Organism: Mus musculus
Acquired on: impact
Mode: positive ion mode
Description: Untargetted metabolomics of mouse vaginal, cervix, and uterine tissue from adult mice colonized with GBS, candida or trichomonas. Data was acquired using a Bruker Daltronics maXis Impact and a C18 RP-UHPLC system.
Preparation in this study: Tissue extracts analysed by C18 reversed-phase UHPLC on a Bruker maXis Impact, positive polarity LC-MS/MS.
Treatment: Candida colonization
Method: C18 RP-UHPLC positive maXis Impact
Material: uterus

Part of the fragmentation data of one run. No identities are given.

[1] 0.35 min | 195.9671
134.9426;70  135.0449;64  136.9324;119  152.9515;64  154.9415;65  156.9746;261  170.9641;111  172.9513;106  174.9824;999  190.9615;88

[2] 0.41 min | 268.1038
136.0607;362  137.0448;104  198.9306;136  216.9411;132  218.9558;211  234.9516;999  235.9519;97  239.9391;82  248.9666;330  252.9605;303

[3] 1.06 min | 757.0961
136.0736;222  137.0744;38  644.0099;999  645.0129;187  646.0198;38

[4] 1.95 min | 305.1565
230.9334;45  248.9435;43  260.9173;108  263.8998;69  269.9246;132  305.1575;999

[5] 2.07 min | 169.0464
84.9599;999  97.0053;55  102.9692;233  120.9814;61  124.9727;42  133.9796;136  142.9861;146  156.9741;62

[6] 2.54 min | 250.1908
84.0810;44  102.0904;75  116.1059;149  123.1163;66  174.9857;52  184.9685;72  198.9308;91  200.9468;70  216.9432;152  234.9509;999

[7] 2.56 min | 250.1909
102.0924;132  116.1065;152  123.1150;97  174.9856;75  184.9689;70  191.9407;101  198.9333;99  200.9470;306  216.9366;123  234.9513;999

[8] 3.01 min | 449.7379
120.0803;999  121.0836;93  129.1020;54  147.1126;77  171.1112;52  191.1168;115  207.1120;68  219.1123;68  248.1601;102  446.2609;133

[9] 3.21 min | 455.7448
84.0480;144  84.0843;144  110.0754;999  120.0857;568  136.0809;864  147.1172;133  166.0681;164  235.1279;312  237.1323;395  257.1498;174

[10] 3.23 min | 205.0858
106.0680;56  131.0640;67  156.9788;32  158.0701;35  160.0351;30  163.0378;202  164.0448;999  165.0491;102  174.9908;128  184.9759;27

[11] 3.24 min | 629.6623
86.0988;244  102.0575;212  129.1058;247  130.0546;160  136.0811;155  148.0646;468  159.0967;999  261.1497;137  468.2594;129  568.3120;161

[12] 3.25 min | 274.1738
84.9632;25  103.0575;44  110.0742;142  120.0844;202  123.1201;56  198.9374;87  216.9467;157  234.9588;999  235.9583;44  252.9706;293

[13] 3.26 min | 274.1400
103.0549;52  110.0722;248  120.0818;326  162.1055;44  198.9325;112  216.9427;166  234.9544;999  235.9527;72  236.9555;31  252.9649;313

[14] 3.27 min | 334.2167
98.0615;115  124.0764;790  136.0634;135  164.1089;999  165.1105;130  209.1306;108  276.9092;212  294.9211;614  295.9184;126  312.9331;513

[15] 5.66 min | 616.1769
498.1499;15  540.0052;7  543.1452;7  555.1655;28  556.1713;9  557.1636;296  558.1671;124  559.1668;21  614.1832;80  616.1770;999

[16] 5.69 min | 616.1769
498.1495;11  543.1476;7  555.1693;23  556.1737;8  557.1638;309  558.1675;129  559.1691;20  614.1824;70  616.1772;999

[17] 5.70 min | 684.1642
437.1949;369  438.1962;113  521.1401;541  522.1422;203  594.1699;531  595.1715;207  612.1775;124  654.1751;99  656.1683;999  657.1702;435

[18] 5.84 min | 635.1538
557.1646;121  558.1683;52  614.1748;77  615.1865;65  616.1770;999  617.1823;419  618.1882;110  632.1700;117  633.1814;152  635.1533;120

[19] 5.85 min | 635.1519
184.0697;59  557.1633;99  614.1787;87  615.1691;69  616.1093;60  616.1774;999  617.1835;368  618.1801;109  632.1727;185  633.1836;167

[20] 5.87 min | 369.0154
58.9624;125  85.0282;350  97.9671;444  115.9780;155  133.9876;138  297.9901;116  325.0741;301  329.0578;201  337.0727;999  346.0796;487

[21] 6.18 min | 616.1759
477.9892;16  498.1530;21  540.0075;55  557.1641;283  558.1670;123  559.1627;14  572.1514;57  573.1511;16  614.1783;82  616.1771;999

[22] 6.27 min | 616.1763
393.9665;26  413.9782;30  477.9867;46  540.0068;42  557.1613;275  558.0284;40  558.1649;126  572.1442;25  614.1791;95  616.1766;999

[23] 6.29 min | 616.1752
455.9915;21  477.9889;22  540.0026;57  555.1796;29  557.1652;268  558.1671;130  566.7935;23  572.1609;25  614.1808;110  616.1780;999

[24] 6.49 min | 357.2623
138.5272;53  184.0730;60  262.9153;129  357.2614;999

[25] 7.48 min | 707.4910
184.0723;229  311.2933;223  504.2650;94  522.2808;59  628.2466;123  707.4916;999

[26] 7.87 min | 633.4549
184.0688;22  311.2869;26  567.2775;111  568.2823;21  633.4560;999

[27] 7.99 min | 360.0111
319.1911;143  337.2043;999  338.2049;175  355.2158;106

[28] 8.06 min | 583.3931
321.2225;60  337.2041;40  519.2567;52  558.0150;90  583.3940;999

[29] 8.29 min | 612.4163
557.1677;27  612.4150;999

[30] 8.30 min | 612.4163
184.0744;24  557.1570;26  610.4006;44  612.4152;999
